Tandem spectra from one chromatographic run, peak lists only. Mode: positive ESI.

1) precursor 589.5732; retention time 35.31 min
mz = [572.5220, 571.5891, 554.3638, 553.4607, 517.4264, 511.6218, 486.5309, 449.4520, 392.3663, 309.0063, 308.2541, 307.3182, 291.1793, 282.2587]
intensity = [8, 44, 6, 7, 14, 5, 6, 58, 6, 8, 100, 5, 15, 27]

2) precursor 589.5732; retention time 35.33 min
mz = [574.2962, 573.5270, 572.4594, 571.4725, 559.2205, 543.5114, 516.4988, 449.3735, 371.0808, 363.4029, 308.3849, 291.3549, 282.2893, 226.2607]
intensity = [9, 18, 13, 25, 7, 9, 5, 100, 8, 7, 87, 17, 22, 5]

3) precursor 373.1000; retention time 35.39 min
mz = [357.0720, 341.2138, 301.0605, 287.0098, 286.0140, 285.0133, 283.2625]
intensity = [51, 9, 8, 100, 13, 20, 9]

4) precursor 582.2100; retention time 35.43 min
mz = [526.1887, 525.1862, 470.1257, 469.1237, 394.0941, 393.0908, 338.0309, 337.0269, 283.2657, 240.0529, 239.0494, 148.1211, 147.1182]
intensity = [100, 13, 24, 9, 44, 36, 19, 35, 6, 6, 5, 5, 8]

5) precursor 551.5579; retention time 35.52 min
mz = [534.6752, 533.5010, 495.3004, 479.2910, 282.2426, 270.2744]
intensity = [5, 14, 11, 6, 100, 48]

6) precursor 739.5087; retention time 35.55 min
mz = [739.5182, 721.5570, 683.4983, 521.3802, 303.1599, 219.1208, 203.0824]
intensity = [28, 10, 4, 100, 12, 61, 6]

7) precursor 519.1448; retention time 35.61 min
mz = [503.9782, 502.9236, 501.5082, 500.4924, 459.4543, 281.0295]
intensity = [5, 100, 25, 9, 6, 63]

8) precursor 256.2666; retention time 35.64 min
mz = [239.1847, 238.2495, 224.1810, 220.1284, 200.2321, 199.1629, 198.2164, 186.2066, 178.1996, 172.2127, 144.0002, 127.1187, 88.0490, 81.1064]
intensity = [65, 100, 23, 12, 27, 13, 18, 9, 10, 53, 33, 8, 73, 11]

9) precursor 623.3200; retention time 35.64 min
mz = [623.3238, 435.1647, 434.1620, 433.1588, 379.0995, 378.0994, 377.0954, 296.1163, 295.1120, 244.9998, 190.1697, 189.1657, 148.1215, 147.1183]
intensity = [100, 10, 19, 10, 1, 2, 2, 1, 1, 2, 1, 1, 2, 3]

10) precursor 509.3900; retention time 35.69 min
mz = [509.3875, 453.1284, 397.0653, 297.1288, 279.1180, 241.0655, 223.0547]
intensity = [100, 20, 3, 3, 8, 3, 22]

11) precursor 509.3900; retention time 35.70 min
mz = [454.1620, 453.1237, 397.0406, 279.0446, 222.9770]
intensity = [14, 100, 5, 8, 12]

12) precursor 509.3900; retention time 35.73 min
mz = [454.1028, 453.1354, 397.0733, 279.1002, 223.0210]
intensity = [13, 100, 5, 8, 11]

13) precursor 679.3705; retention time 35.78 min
mz = [662.1909, 623.3444, 621.2717, 619.6832, 593.5333, 551.5239, 535.6781, 491.3189, 473.2038, 460.1103, 400.1667, 399.3570, 184.1247, 177.1089]
intensity = [100, 19, 67, 15, 15, 18, 15, 21, 23, 14, 21, 19, 14, 32]

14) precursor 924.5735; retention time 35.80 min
mz = [887.7574, 839.4990, 824.3053, 768.3252, 740.4597, 717.5647, 695.5227, 672.2991, 659.2909, 644.3848, 643.3767, 508.2576, 507.2771, 506.3199]
intensity = [21, 36, 31, 25, 23, 28, 36, 38, 22, 23, 31, 39, 100, 35]

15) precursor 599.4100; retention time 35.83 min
mz = [458.4411, 423.2102, 380.4272, 361.3321, 353.1964, 309.1539, 221.1828, 220.1799, 219.1765, 129.0943, 120.9836, 112.0307, 93.0732]
intensity = [4, 5, 4, 4, 5, 5, 39, 94, 100, 4, 9, 4, 4]

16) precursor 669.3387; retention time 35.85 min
mz = [669.3379, 613.2751, 557.2121, 369.1867, 313.1232, 283.1124, 245.0963, 181.0279]
intensity = [45, 90, 48, 100, 29, 11, 9, 19]

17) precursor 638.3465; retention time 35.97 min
mz = [582.2515, 581.2471, 526.1881, 525.1851, 394.0935, 393.0903]
intensity = [100, 13, 27, 8, 7, 9]

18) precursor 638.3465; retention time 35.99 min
mz = [621.3058, 582.2819, 581.3131]
intensity = [13, 100, 17]

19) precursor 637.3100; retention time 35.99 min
mz = [637.3114, 581.2497, 525.1860, 393.0912]
intensity = [30, 100, 21, 7]

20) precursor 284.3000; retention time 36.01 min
mz = [267.2267, 266.2747, 249.2028, 248.2337, 247.1790]
intensity = [100, 43, 54, 24, 6]

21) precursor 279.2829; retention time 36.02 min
mz = [263.3178, 262.2381, 261.2669, 245.2025, 235.2083, 223.1423, 215.2250, 207.2641, 205.0684, 195.1621, 183.1374, 181.1962, 148.9899, 125.1644]
intensity = [41, 54, 100, 7, 14, 39, 18, 12, 60, 9, 10, 13, 21, 7]

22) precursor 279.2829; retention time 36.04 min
mz = [263.2753, 262.2661, 261.2590, 244.2633, 243.1758, 223.0904, 205.1830, 192.1285, 176.0780, 165.1877, 151.1057, 137.1731, 125.0932, 123.1616]
intensity = [36, 64, 100, 9, 12, 36, 36, 10, 11, 11, 13, 11, 12, 14]

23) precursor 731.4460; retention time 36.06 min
mz = [714.4513, 713.7839, 675.3356, 658.2094, 619.3356]
intensity = [100, 15, 32, 24, 6]

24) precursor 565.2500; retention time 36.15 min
mz = [509.1962, 453.1663, 335.1487, 284.2631, 283.3275, 282.2888, 281.2211, 279.1165, 271.1537]
intensity = [100, 8, 17, 5, 12, 7, 5, 5, 10]

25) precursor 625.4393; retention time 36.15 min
mz = [612.1314, 512.2035, 436.1642, 435.1656, 407.1806, 406.1741, 377.1563, 360.7685, 311.2964, 267.1497, 237.0401, 219.1764, 151.0154, 117.0106]
intensity = [20, 19, 29, 45, 40, 30, 21, 18, 23, 20, 19, 100, 17, 20]

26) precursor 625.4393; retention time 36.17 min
mz = [616.5028, 607.8047, 581.9849, 569.2893, 568.3553, 513.3242, 512.4785, 419.2302, 418.1759, 417.2343, 407.3118, 406.1718, 339.3734, 219.2027]
intensity = [16, 27, 19, 97, 29, 19, 17, 30, 48, 26, 27, 33, 24, 100]

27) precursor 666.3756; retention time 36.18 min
mz = [621.3168, 565.2539, 509.1904, 453.1276, 433.1589, 335.1806, 279.1174, 271.2086]
intensity = [100, 17, 40, 7, 5, 11, 9, 7]

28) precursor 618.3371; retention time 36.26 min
mz = [601.5371, 600.4822, 599.5535, 562.3519, 561.4194, 560.3947, 559.4905, 533.6087, 432.4443, 384.2195, 369.2452, 337.2950, 336.2003, 335.2188]
intensity = [36, 77, 17, 41, 97, 17, 18, 24, 23, 19, 38, 24, 100, 22]

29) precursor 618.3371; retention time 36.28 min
mz = [601.5059, 600.4625, 599.7427, 583.4546, 574.5697, 573.1765, 562.3344, 561.2925, 560.5054, 555.3763, 434.1083, 400.2119, 369.1810, 336.3424]
intensity = [29, 32, 53, 27, 38, 24, 76, 100, 47, 27, 29, 24, 41, 45]

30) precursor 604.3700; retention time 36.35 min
mz = [604.3765, 549.2513, 546.3226, 545.5778, 493.1098, 386.2313, 385.1949, 384.1826, 343.1923, 297.1508, 279.1188, 240.9794, 167.0073, 165.9590]
intensity = [100, 17, 15, 5, 13, 28, 35, 15, 5, 8, 26, 6, 7, 15]

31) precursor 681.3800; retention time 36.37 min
mz = [673.8802, 673.0101, 663.5176, 637.3220, 636.4675, 625.3488, 623.5306, 622.3834, 621.4853, 596.0632, 591.4499, 463.4144, 443.0540, 312.3521]
intensity = [10, 17, 18, 9, 100, 12, 11, 43, 13, 9, 9, 10, 12, 11]

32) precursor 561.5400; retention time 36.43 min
mz = [550.1540, 544.5933, 543.5038, 531.3778, 526.5805, 516.5878, 505.3958, 498.4714, 400.4915, 386.3401, 372.3208, 371.3789, 282.1309, 280.2815]
intensity = [30, 100, 71, 32, 31, 30, 45, 42, 22, 43, 33, 21, 40, 66]

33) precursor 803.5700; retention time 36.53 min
mz = [786.6292, 785.9253, 745.6125, 743.3479, 730.5149, 729.7460, 674.4705, 580.5076, 561.1385, 518.6844, 221.2528, 220.1422, 219.1367, 203.1481]
intensity = [42, 25, 5, 6, 11, 5, 7, 7, 6, 5, 22, 81, 100, 8]

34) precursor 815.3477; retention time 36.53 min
mz = [195.0379, 184.0754, 116.9692]
intensity = [100, 21, 55]

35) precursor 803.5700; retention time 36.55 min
mz = [786.5142, 785.6469, 745.4319, 730.5057, 729.5245, 709.3640, 674.1919, 562.2351, 221.1434, 220.1432, 219.1858, 204.0788, 203.1924, 182.1029]
intensity = [49, 30, 15, 12, 8, 8, 13, 10, 34, 51, 100, 6, 7, 7]

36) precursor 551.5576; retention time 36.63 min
mz = [533.4885, 516.0141, 495.3383, 479.4375, 477.3316, 461.5618, 422.2924, 408.9572, 295.2113, 282.2359, 270.3257, 263.1635, 247.2556, 237.1060]
intensity = [18, 7, 23, 5, 5, 8, 8, 4, 4, 100, 46, 4, 4, 5]

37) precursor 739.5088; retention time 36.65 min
mz = [721.5419, 522.3370, 521.3507, 303.1283, 219.1070]
intensity = [5, 5, 100, 15, 27]

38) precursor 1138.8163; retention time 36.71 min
mz = [1121.7335, 1033.8126, 617.3066, 443.3929, 399.3403, 311.2676]
intensity = [82, 4, 4, 10, 4, 100]

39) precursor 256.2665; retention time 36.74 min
mz = [238.2878, 228.2188, 224.1045, 221.1615, 219.2006, 209.0266, 202.1847, 196.0891, 163.1100, 158.1577, 144.0621, 142.1778, 109.1195, 74.0868]
intensity = [100, 41, 74, 39, 18, 18, 16, 24, 16, 67, 24, 33, 31, 21]

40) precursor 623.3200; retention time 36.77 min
mz = [567.3102, 566.3026, 511.2789, 510.2660, 435.1793, 434.2082, 433.1885, 417.1723, 361.1001, 337.1903, 336.1623, 335.1572, 273.2101, 272.2079]
intensity = [100, 30, 34, 20, 13, 37, 19, 40, 8, 8, 11, 7, 6, 7]

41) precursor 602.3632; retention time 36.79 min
mz = [602.3713, 593.8330, 546.2270, 539.4128, 385.1718, 384.1270, 165.9156]
intensity = [100, 4, 4, 6, 9, 74, 25]

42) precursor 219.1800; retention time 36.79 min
mz = [219.1766, 203.1451, 141.0019, 105.0459, 95.0502]
intensity = [100, 1, 12, 2, 1]

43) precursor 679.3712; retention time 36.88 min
mz = [662.7042, 661.2984, 647.6730, 621.2719, 619.5129, 605.7596, 587.8926, 547.2819, 533.5728, 470.3862, 421.4445, 381.3489, 282.1963, 184.1863]
intensity = [100, 61, 36, 98, 42, 29, 52, 25, 27, 37, 73, 38, 37, 29]

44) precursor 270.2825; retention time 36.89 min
mz = [270.2815, 252.1370, 233.2429, 220.1821, 214.2481, 210.8910, 210.1626, 186.8198, 158.1248, 153.1090, 130.0393, 123.0511, 102.1301, 71.0717]
intensity = [100, 13, 2, 1, 4, 2, 2, 2, 26, 2, 5, 2, 9, 1]

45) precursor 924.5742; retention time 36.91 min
mz = [924.5740, 907.8163, 907.1658, 880.6187, 773.8962, 772.3192, 745.5959, 706.4427, 696.3914, 669.6096, 665.6301, 624.3889, 584.3217, 311.2874]
intensity = [100, 15, 36, 43, 20, 15, 18, 20, 18, 27, 27, 16, 16, 18]

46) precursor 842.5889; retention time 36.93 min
mz = [825.6351, 824.6370, 823.6335, 807.5538, 799.3231, 797.6326, 786.6324, 779.6940, 771.2032, 764.5515, 757.1466, 689.3728, 684.6348, 534.1805]
intensity = [48, 44, 36, 100, 32, 32, 41, 36, 38, 26, 38, 37, 34, 34]

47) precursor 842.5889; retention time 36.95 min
mz = [825.8719, 814.0768, 807.6979, 798.5768, 797.9401, 787.3778, 782.5530, 779.8064, 614.5082, 586.6097, 585.5015, 503.9246, 265.8094, 260.1688]
intensity = [69, 59, 100, 39, 50, 65, 67, 45, 54, 44, 45, 40, 54, 75]

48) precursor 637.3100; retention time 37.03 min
mz = [637.3081, 581.2488, 525.1851, 393.0908]
intensity = [32, 100, 20, 7]

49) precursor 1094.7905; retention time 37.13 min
mz = [1077.7754, 1077.1653, 1033.8383, 443.3794, 355.3438, 311.2639]
intensity = [96, 12, 4, 9, 7, 100]

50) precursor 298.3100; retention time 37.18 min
mz = [281.2795, 280.3138, 266.3143, 263.3286, 245.2803, 244.2300, 239.2438, 225.2459, 185.1925, 97.1019]
intensity = [100, 44, 19, 32, 9, 4, 5, 4, 5, 6]

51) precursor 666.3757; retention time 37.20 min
mz = [621.3164, 565.2538, 509.1903, 453.1274, 433.1588, 335.1804, 279.1172, 271.2084]
intensity = [100, 16, 39, 7, 4, 10, 9, 7]

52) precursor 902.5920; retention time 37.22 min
mz = [885.7657, 884.8218, 841.8005, 696.7357, 686.3347, 623.1903, 622.4120, 621.6119, 603.6949, 545.5457, 532.2853, 311.2955, 267.2640, 223.0622]
intensity = [100, 33, 18, 10, 17, 10, 9, 31, 53, 16, 14, 31, 11, 9]

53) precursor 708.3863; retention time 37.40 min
mz = [678.3587, 672.5334, 667.2480, 662.6451, 621.3184, 551.3293, 518.2306, 509.1908, 488.2198, 292.2487, 291.2459, 226.9895, 213.1270, 184.0755]
intensity = [100, 5, 12, 5, 31, 9, 12, 6, 17, 11, 23, 6, 8, 12]

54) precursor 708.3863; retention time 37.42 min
mz = [691.3870, 678.4189, 667.3293, 663.5011, 621.3805, 518.3433, 291.3283]
intensity = [5, 62, 23, 57, 100, 4, 17]

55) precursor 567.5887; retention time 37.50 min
mz = [551.3268, 550.3675, 549.4469, 532.3633, 529.3254, 511.2847, 510.1546, 509.2739, 507.3611, 503.3127, 495.4492, 477.4069, 423.4074, 284.3142]
intensity = [6, 15, 77, 6, 6, 82, 11, 26, 7, 8, 100, 9, 12, 39]

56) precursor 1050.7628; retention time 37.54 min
mz = [1033.7251, 443.4702, 355.3558, 311.3002]
intensity = [92, 10, 5, 100]

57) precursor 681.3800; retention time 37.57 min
mz = [673.0270, 664.6457, 649.2844, 625.4937, 623.6499, 622.5054, 621.6260, 475.2424, 443.1331, 422.4354, 421.8166, 409.0616, 371.1942, 195.0315]
intensity = [12, 14, 24, 11, 14, 100, 11, 18, 10, 9, 9, 9, 11, 18]

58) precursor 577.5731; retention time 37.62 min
mz = [569.5981, 568.9870, 559.5010, 505.5609, 493.1259, 448.4160, 296.1984, 282.2213]
intensity = [9, 6, 9, 4, 4, 5, 100, 68]

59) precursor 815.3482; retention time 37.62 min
mz = [195.0379, 184.0751, 116.9692]
intensity = [100, 13, 33]

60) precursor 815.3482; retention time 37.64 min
mz = [798.6748, 797.5428, 643.3999, 194.9317, 184.0592]
intensity = [6, 24, 5, 100, 4]

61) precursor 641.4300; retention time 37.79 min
mz = [597.1451, 585.2563, 423.3295, 343.0346, 310.3214, 275.7981, 244.8751, 227.8204, 219.1762]
intensity = [5, 7, 10, 4, 5, 4, 4, 4, 100]

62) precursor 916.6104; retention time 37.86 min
mz = [899.6987, 899.0480, 895.0558, 884.6904, 873.2750, 858.4211, 851.8113, 844.3462, 831.5659, 764.9049, 724.7997, 634.6635, 617.6425, 500.5505]
intensity = [90, 100, 46, 37, 27, 28, 41, 43, 28, 23, 25, 22, 34, 43]

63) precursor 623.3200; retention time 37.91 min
mz = [623.3234, 566.2537, 435.1642, 434.1613, 433.1585, 378.0989, 377.0956, 321.0323, 296.1163, 295.1128, 245.0000, 190.1688, 148.1216, 147.1182]
intensity = [100, 1, 10, 20, 10, 2, 2, 1, 1, 1, 2, 1, 2, 3]

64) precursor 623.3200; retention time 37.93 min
mz = [567.2858, 566.2976, 511.2002, 510.2000, 435.1818, 434.1682, 433.1476, 417.1548, 361.1796, 337.1403, 336.1556, 335.1815, 273.1960, 272.2493]
intensity = [100, 39, 42, 25, 12, 40, 24, 38, 7, 8, 10, 6, 7, 9]

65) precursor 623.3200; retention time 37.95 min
mz = [567.3201, 566.3741, 511.2371, 510.2228, 454.2150, 435.2085, 434.1971, 433.2011, 417.1983, 337.1962, 336.2130, 335.3028, 273.1959, 272.1750]
intensity = [100, 32, 34, 20, 5, 14, 41, 22, 36, 7, 8, 7, 6, 8]

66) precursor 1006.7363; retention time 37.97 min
mz = [989.7075, 989.0737, 679.4534, 443.2715, 355.3938, 311.2289]
intensity = [100, 11, 4, 6, 5, 86]

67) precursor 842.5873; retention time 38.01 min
mz = [825.5209, 789.6290, 778.9606, 757.5077, 735.5347, 723.1361, 697.4700, 678.4343, 657.5311, 649.4330, 643.4733, 585.5985, 574.6779, 572.3882]
intensity = [49, 51, 56, 66, 62, 80, 100, 60, 56, 55, 74, 75, 46, 56]

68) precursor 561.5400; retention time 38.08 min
mz = [544.5998, 543.5280, 526.5255, 517.4994, 516.5050, 502.9417, 498.5022, 473.5192, 456.3841, 443.2402, 389.3082, 330.2573, 282.2860, 280.3092]
intensity = [100, 88, 45, 10, 39, 24, 79, 9, 13, 20, 10, 21, 29, 59]

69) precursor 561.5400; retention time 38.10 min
mz = [544.5350, 543.4883, 533.3347, 526.4854, 525.7563, 516.4827, 515.8516, 505.2425, 503.4711, 498.5421, 474.5547, 330.1830, 280.3423, 255.2599]
intensity = [70, 87, 18, 20, 17, 57, 20, 17, 20, 43, 12, 14, 100, 23]

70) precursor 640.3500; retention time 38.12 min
mz = [624.1265, 623.3820, 622.2906, 585.4176, 584.3210, 583.3470, 528.3807, 434.2716, 433.3291]
intensity = [4, 84, 14, 6, 100, 26, 6, 8, 7]

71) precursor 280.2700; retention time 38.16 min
mz = [263.7892, 263.1783, 262.3203, 245.1707, 184.1708]
intensity = [7, 100, 9, 46, 5]

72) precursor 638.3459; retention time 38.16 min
mz = [582.2501, 581.2465, 526.1880, 525.1844, 394.0939, 393.0898, 354.1942, 337.0269]
intensity = [100, 14, 29, 8, 7, 8, 4, 4]

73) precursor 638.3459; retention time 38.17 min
mz = [621.4261, 582.3115, 581.3790]
intensity = [26, 100, 21]

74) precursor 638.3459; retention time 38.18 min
mz = [621.2885, 583.2040, 582.2448, 581.2894]
intensity = [25, 4, 100, 20]

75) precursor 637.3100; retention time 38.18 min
mz = [637.3054, 581.2482, 525.1849, 393.0907]
intensity = [32, 100, 21, 7]

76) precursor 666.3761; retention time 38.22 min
mz = [621.3170, 565.2541, 509.1908, 453.1273, 433.1588, 335.1807, 279.1173, 271.2086]
intensity = [100, 17, 40, 7, 5, 11, 8, 7]

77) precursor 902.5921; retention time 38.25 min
mz = [902.5880, 885.6555, 867.7296, 846.5365, 841.6113, 829.7574, 779.5533, 710.7640, 622.4344, 621.3513, 603.5773, 601.5963, 311.9943, 311.2416]
intensity = [16, 100, 16, 11, 16, 15, 10, 12, 14, 16, 39, 15, 20, 80]

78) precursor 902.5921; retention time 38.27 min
mz = [894.7366, 894.0430, 885.8031, 885.0129, 867.7327, 841.6222, 708.8279, 603.5868, 589.4382, 559.5433, 550.1159, 428.0103, 311.3632, 249.1025]
intensity = [12, 16, 100, 46, 53, 13, 9, 44, 15, 10, 9, 9, 94, 12]

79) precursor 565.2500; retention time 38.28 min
mz = [509.1833, 453.1364, 335.1492, 279.0986, 271.1851, 241.1958]
intensity = [100, 9, 17, 5, 11, 4]

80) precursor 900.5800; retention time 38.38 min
mz = [883.6722, 882.1278, 837.6099, 830.6581, 827.2839, 816.4808, 801.8859, 740.4331, 719.2742, 622.3557, 621.4583, 601.5704, 548.6242, 468.3944]
intensity = [64, 26, 20, 21, 19, 23, 21, 17, 22, 36, 100, 75, 50, 23]

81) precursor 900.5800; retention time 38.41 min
mz = [884.0482, 883.2797, 882.3259, 871.7020, 859.0120, 856.1371, 854.6355, 782.5565, 730.2328, 675.8335, 622.4145, 621.3107, 605.6945, 280.3036]
intensity = [20, 34, 61, 11, 28, 18, 26, 13, 17, 12, 16, 100, 14, 13]

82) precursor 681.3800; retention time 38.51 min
mz = [663.4496, 636.3671, 635.1996, 622.2471, 594.5941, 580.3086, 545.7104, 482.7783, 465.2050, 399.6565, 356.3543, 259.1868, 220.0847, 195.1509]
intensity = [8, 17, 9, 100, 8, 16, 6, 6, 6, 6, 6, 6, 6, 13]

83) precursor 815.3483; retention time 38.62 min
mz = [311.2990, 195.0381, 184.0751, 133.0870, 116.9692]
intensity = [5, 100, 16, 4, 30]

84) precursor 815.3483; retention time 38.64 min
mz = [798.5909, 797.6619, 759.5349, 755.4634, 630.5035, 559.4811, 194.9523]
intensity = [15, 24, 4, 6, 5, 7, 100]

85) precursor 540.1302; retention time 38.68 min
mz = [531.2067, 523.3141, 522.6216, 521.3846, 512.4383, 507.3015, 495.5879, 484.3056, 477.3596, 468.6766, 467.5043, 411.1473, 283.1994, 219.1873]
intensity = [10, 100, 70, 30, 10, 13, 22, 9, 12, 9, 16, 10, 30, 10]

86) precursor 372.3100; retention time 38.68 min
mz = [330.0125, 312.0022, 283.2684, 269.9571, 196.0414, 195.0380, 117.9725, 116.9690, 106.0878]
intensity = [5, 5, 8, 8, 100, 91, 13, 43, 5]

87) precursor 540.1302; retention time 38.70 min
mz = [523.3947, 522.4995, 521.5363, 505.4911, 504.3161, 495.3417, 483.1523, 468.5690, 453.4642, 346.2539, 311.3354, 285.7351, 283.2223, 282.1222]
intensity = [100, 34, 19, 5, 8, 8, 5, 8, 7, 5, 13, 4, 12, 6]

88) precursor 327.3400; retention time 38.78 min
mz = [310.3562, 309.3139, 271.2720, 253.2536, 251.0030, 187.2153, 179.2217, 165.2000, 139.1167, 123.1157, 111.1438, 109.1050, 95.1139]
intensity = [13, 27, 100, 56, 63, 5, 5, 8, 6, 15, 11, 28, 28]

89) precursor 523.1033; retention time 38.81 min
mz = [516.3304, 484.3260, 433.3748, 400.6749, 284.8170, 283.2664, 269.9276, 179.0516, 153.8784, 129.0092, 120.9841, 108.0456, 95.0871]
intensity = [13, 11, 25, 11, 14, 49, 11, 19, 11, 11, 15, 100, 27]

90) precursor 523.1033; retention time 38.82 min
mz = [505.1061, 489.1405, 431.0669, 283.2490]
intensity = [100, 11, 9, 6]

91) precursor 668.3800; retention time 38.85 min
mz = [623.3239, 622.3209, 567.2596, 566.2581, 511.1960, 510.1947]
intensity = [100, 12, 12, 4, 25, 17]

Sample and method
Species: Mus musculus
Instrument: LTQ Orbitrap Velos
Preparation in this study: Lipid extraction from about 2x10^5 dendritic cells; LC-MS in positive ion mode on an LTQ Orbitrap Velos.
Run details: method: lipidomics, positive mode, LTQ Orbitrap Velos; material: dendritic cells; time: 12 h; treatment: West Nile virus wild type (WNV-NY)
Project: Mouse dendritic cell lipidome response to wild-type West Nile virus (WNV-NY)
